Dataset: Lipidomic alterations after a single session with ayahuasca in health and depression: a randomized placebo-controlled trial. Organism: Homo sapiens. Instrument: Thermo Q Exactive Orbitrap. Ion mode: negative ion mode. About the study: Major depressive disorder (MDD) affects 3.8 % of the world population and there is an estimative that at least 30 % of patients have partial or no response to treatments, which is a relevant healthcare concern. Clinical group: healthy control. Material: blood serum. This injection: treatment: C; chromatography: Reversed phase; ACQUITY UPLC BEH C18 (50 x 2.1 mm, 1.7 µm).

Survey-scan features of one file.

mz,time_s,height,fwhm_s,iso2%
118.9695,794,1.0e6,23,-
115.9208,794,1.1e6,79,-
173.0455,794,1.1e6,67,-
519.2791,794,9.7e5,19,-
362.9818,794,7.6e5,14,-
465.3074,795,2.0e7,23,5
219.9775,795,3.6e6,55,-
119.9470,795,2.6e6,30,-
143.9914,795,2.5e6,25,-
387.0263,795,2.3e6,14,-
438.9676,795,1.2e6,18,-
469.0292,795,9.2e5,13,-
137.0275,795,7.0e5,30,-
520.9708,795,6.7e5,14,-
464.0157,795,6.5e5,19,-
405.2862,795,6.2e5,20,-
141.0111,795,5.3e5,8,-
239.0537,795,5.0e5,10,-
615.3238,795,4.4e5,12,-
305.0232,796,4.1e6,15,-
627.0187,796,7.6e5,11,-
227.0530,796,7.2e5,12,-
276.9587,796,6.7e5,27,-
143.0349,796,5.5e5,18,-
230.0281,796,5.3e5,10,-
602.9740,796,4.1e5,13,-
223.0200,796,4.2e6,21,-
145.0506,796,3.1e6,21,-
356.9649,796,2.0e6,22,38
157.0506,796,1.9e6,13,-
141.0226,796,5.5e5,41,-
274.9619,797,1.9e6,26,-
463.0125,798,4.5e6,20,-
141.0169,799,7.6e7,41,1
192.9586,799,6.7e6,37,-
545.0155,799,1.6e6,18,-
301.9807,799,1.2e6,24,-
383.9838,799,1.0e6,19,-
574.9667,799,6.5e5,9,-
440.9647,799,4.4e5,17,-
194.9556,799,2.2e6,30,-
451.2918,799,1.2e6,19,-
400.9984,799,9.7e5,16,26
465.9868,799,7.2e5,15,-
818.5918,799,6.4e5,14,-
309.0318,799,5.0e5,25,-
291.0077,799,5.0e5,12,-
178.9430,799,4.4e5,16,-
373.0105,799,4.3e5,11,-
434.9322,800,6.4e5,12,-
232.9246,800,5.4e5,15,-
254.9612,800,4.0e5,17,-
530.9999,801,6.2e5,13,-
478.9855,801,6.1e5,16,-
686.5687,801,8.8e5,3,-
178.9782,801,4.9e5,49,-
688.9886,801,4.0e5,12,-
596.9571,802,4.4e5,17,-
236.9923,803,2.6e6,17,-
448.9968,803,1.2e6,12,-
606.9857,803,7.1e5,12,-
381.0092,804,1.1e7,22,-
284.9906,804,3.1e6,14,-
352.9291,804,1.2e6,14,-
254.9488,804,1.1e6,15,-
514.9543,804,7.0e5,17,-
558.9880,804,4.5e5,12,-
416.9743,804,4.4e5,17,-
176.9810,804,1.1e6,46,-
377.9666,804,1.0e6,19,-
447.0349,804,5.4e5,22,-
352.9448,804,4.4e5,14,-
202.9874,805,1.0e7,23,-
127.0013,805,3.3e6,17,-
621.0016,805,2.1e6,16,-
366.9935,805,1.9e6,12,-
442.9799,805,1.8e6,10,-
524.9828,805,1.7e6,12,-
476.9845,805,1.7e6,14,-
187.0098,805,1.6e6,16,17
365.0314,805,1.4e6,22,-
394.9814,805,7.0e5,12,92
459.9701,805,7.0e5,16,-
216.9194,805,6.0e5,15,-
541.9729,805,4.1e5,21,-
350.9477,806,1.6e6,15,-
344.9989,806,1.0e6,12,-
334.9703,806,7.5e5,12,-
460.9883,806,6.4e5,12,-
656.9558,806,6.0e5,7,-
682.9714,806,4.3e5,12,-
457.9990,807,1.9e6,14,-
574.9512,807,7.6e5,9,-
672.9347,807,4.4e5,8,-
590.9391,807,4.2e5,6,-
314.9802,807,5.4e5,14,-
360.9766,808,2.3e6,12,-
432.9508,808,1.2e6,17,-
703.0047,808,1.0e6,12,-
269.0131,808,6.4e5,14,-
600.9691,808,6.2e5,12,-
379.0035,808,6.1e5,12,-
428.9151,808,5.3e5,12,-
427.0022,808,4.7e5,9,-
299.0061,809,3.1e7,25,2
456.9955,809,1.5e7,15,-
359.0147,809,1.3e7,13,13
283.0287,809,6.2e6,21,13
538.9984,809,6.0e6,15,-
523.0208,809,1.5e6,12,-
568.9482,809,1.3e6,11,-
778.9908,809,7.9e5,12,-
459.0011,809,5.3e5,8,-
554.9719,809,5.2e5,14,-
238.9896,809,5.0e5,19,-
536.9743,809,4.9e5,9,-
270.9260,809,4.9e5,14,-
203.9827,809,4.9e5,20,-
472.9692,809,4.8e5,14,-
754.9371,809,4.6e5,11,-
374.9921,809,3.4e7,18,2
517.0037,809,2.9e6,12,25
696.9879,809,2.2e6,12,-
681.0100,809,7.5e5,12,-
674.9932,809,5.9e5,9,-
854.9766,809,5.3e5,15,-
622.0046,809,4.7e5,15,-
201.0255,810,3.9e7,26,13
599.0072,810,1.8e6,10,-
378.9850,810,1.5e6,19,-
756.9966,810,5.3e5,9,-
217.0030,811,2.3e8,27,1
532.9813,811,6.0e6,13,-
220.9958,811,5.3e6,26,-
614.9845,811,4.8e6,13,5
441.0178,811,3.1e6,14,17
690.9708,811,1.2e6,13,-
343.0370,811,1.1e6,12,-
501.0263,811,8.4e5,8,-
302.9991,811,7.8e5,18,-
605.0241,811,5.4e5,12,-
174.9924,811,4.5e5,26,-
219.9990,811,3.9e5,13,-
772.9739,812,1.3e6,11,-
217.0171,813,6.9e5,23,-
217.0863,813,5.5e5,14,-
264.9461,814,4.0e5,19,-
686.5692,815,9.2e5,6,-
540.3213,815,6.9e5,8,-
134.8650,818,6.4e5,13,-
224.9928,818,5.0e5,29,-
132.8678,820,9.6e5,14,-
276.9312,826,1.0e6,5,-
254.9493,826,9.1e5,6,-
194.9281,826,8.6e5,6,-
352.9173,826,4.0e5,6,-
200.9451,827,4.3e5,7,-
146.9659,829,1.5e7,12,-
